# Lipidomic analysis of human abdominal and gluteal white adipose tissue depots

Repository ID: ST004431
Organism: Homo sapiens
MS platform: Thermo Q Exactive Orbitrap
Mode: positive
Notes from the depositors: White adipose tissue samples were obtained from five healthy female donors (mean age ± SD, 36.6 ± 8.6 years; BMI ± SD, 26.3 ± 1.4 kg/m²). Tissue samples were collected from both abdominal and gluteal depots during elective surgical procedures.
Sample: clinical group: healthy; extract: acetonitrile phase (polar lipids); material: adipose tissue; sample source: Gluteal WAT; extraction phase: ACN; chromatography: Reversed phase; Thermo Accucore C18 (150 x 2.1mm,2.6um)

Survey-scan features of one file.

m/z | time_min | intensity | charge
711.823 | 24.12 | 4.4e4 | -
879.747 | 24.17 | 5.3e4 | -
670.563 | 24.21 | 5.4e4 | -
672.779 | 24.26 | 5.9e4 | -
392.938 | 24.26 | 5.9e4 | -
891.785 | 24.26 | 4.7e4 | -
880.832 | 24.30 | 8.1e4 | -
885.789 | 24.30 | 6.9e4 | -
476.331 | 24.30 | 4.8e4 | -
558.510 | 24.30 | 4.6e4 | -
453.167 | 24.30 | 4.4e4 | -
532.386 | 24.30 | 3.9e4 | -
450.897 | 24.34 | 5.3e4 | -
820.779 | 24.34 | 5.0e4 | -
311.127 | 24.34 | 4.8e4 | -
329.361 | 24.39 | 4.7e4 | -
585.478 | 24.39 | 4.5e4 | -
371.327 | 24.44 | 6.8e4 | -
286.908 | 24.44 | 5.8e4 | -
260.950 | 24.44 | 4.8e4 | -
415.107 | 24.44 | 4.5e4 | -
518.434 | 24.44 | 4.1e4 | -
699.597 | 24.48 | 4.9e4 | -
674.775 | 24.48 | 4.7e4 | -
402.359 | 24.57 | 5.2e4 | -
625.851 | 24.57 | 4.5e4 | -
906.777 | 24.57 | 4.4e4 | -
432.919 | 24.61 | 5.8e4 | -
862.752 | 24.61 | 5.4e4 | -
264.929 | 24.61 | 5.2e4 | -
261.149 | 24.61 | 4.8e4 | -
280.236 | 24.61 | 4.8e4 | -
347.316 | 24.61 | 4.4e4 | -
629.098 | 24.61 | 4.0e4 | -
497.832 | 24.66 | 7.0e4 | -
446.349 | 24.70 | 5.1e4 | -
888.767 | 24.70 | 5.1e4 | -
761.222 | 24.70 | 4.6e4 | -
593.444 | 24.75 | 4.6e4 | -
465.363 | 24.75 | 4.3e4 | -
879.747 | 24.79 | 4.7e4 | -
307.190 | 24.79 | 4.7e4 | -
729.521 | 24.79 | 4.6e4 | -
923.816 | 24.79 | 4.3e4 | -
548.347 | 24.79 | 3.8e4 | -
585.478 | 24.84 | 5.3e4 | -
479.107 | 24.84 | 4.9e4 | -
311.295 | 24.84 | 4.6e4 | -
325.238 | 24.84 | 4.3e4 | -
288.956 | 24.84 | 4.2e4 | -
313.098 | 24.88 | 5.9e4 | -
531.409 | 24.88 | 5.5e4 | -
627.238 | 24.88 | 5.1e4 | -
281.212 | 24.88 | 5.0e4 | -
711.824 | 24.88 | 4.3e4 | -
528.913 | 24.92 | 6.1e4 | -
974.815 | 24.92 | 6.0e4 | -
613.561 | 24.92 | 5.6e4 | -
746.565 | 24.92 | 4.5e4 | -
456.318 | 24.92 | 4.3e4 | -
415.107 | 24.97 | 6.2e4 | -
391.342 | 24.97 | 5.2e4 | -
450.359 | 24.97 | 5.2e4 | -
537.168 | 24.97 | 4.6e4 | -
255.979 | 24.97 | 4.1e4 | -
427.246 | 25.01 | 6.7e4 | -
643.836 | 25.01 | 6.1e4 | -
913.787 | 25.01 | 5.6e4 | -
703.868 | 25.01 | 5.3e4 | -
328.257 | 25.01 | 5.0e4 | -
385.211 | 25.01 | 4.4e4 | -
906.827 | 25.06 | 9.4e4 | -
312.253 | 25.10 | 5.4e4 | -
357.204 | 25.10 | 5.1e4 | -
326.342 | 25.10 | 4.8e4 | -
341.269 | 25.10 | 4.6e4 | -
369.429 | 25.10 | 4.4e4 | -
280.236 | 25.10 | 4.3e4 | -
418.350 | 25.15 | 5.0e4 | -
409.373 | 25.15 | 4.8e4 | -
267.232 | 25.19 | 4.8e4 | -
453.167 | 25.19 | 4.6e4 | -
615.581 | 25.23 | 4.3e4 | -
837.737 | 25.28 | 4.9e4 | -
558.511 | 25.28 | 4.8e4 | -
454.294 | 25.32 | 1.1e5 | -
392.938 | 25.32 | 5.7e4 | -
383.316 | 25.32 | 5.6e4 | -
478.928 | 25.32 | 5.6e4 | -
298.246 | 25.32 | 4.8e4 | -
381.341 | 25.32 | 4.6e4 | -
659.515 | 25.37 | 5.8e4 | -
476.331 | 25.41 | 5.0e4 | -
353.231 | 25.41 | 4.8e4 | -
372.167 | 25.46 | 5.7e4 | -
325.201 | 25.46 | 5.0e4 | -
964.786 | 25.50 | 7.4e4 | -
406.954 | 25.50 | 6.4e4 | -
303.290 | 25.50 | 6.1e4 | -
532.883 | 25.50 | 5.0e4 | -
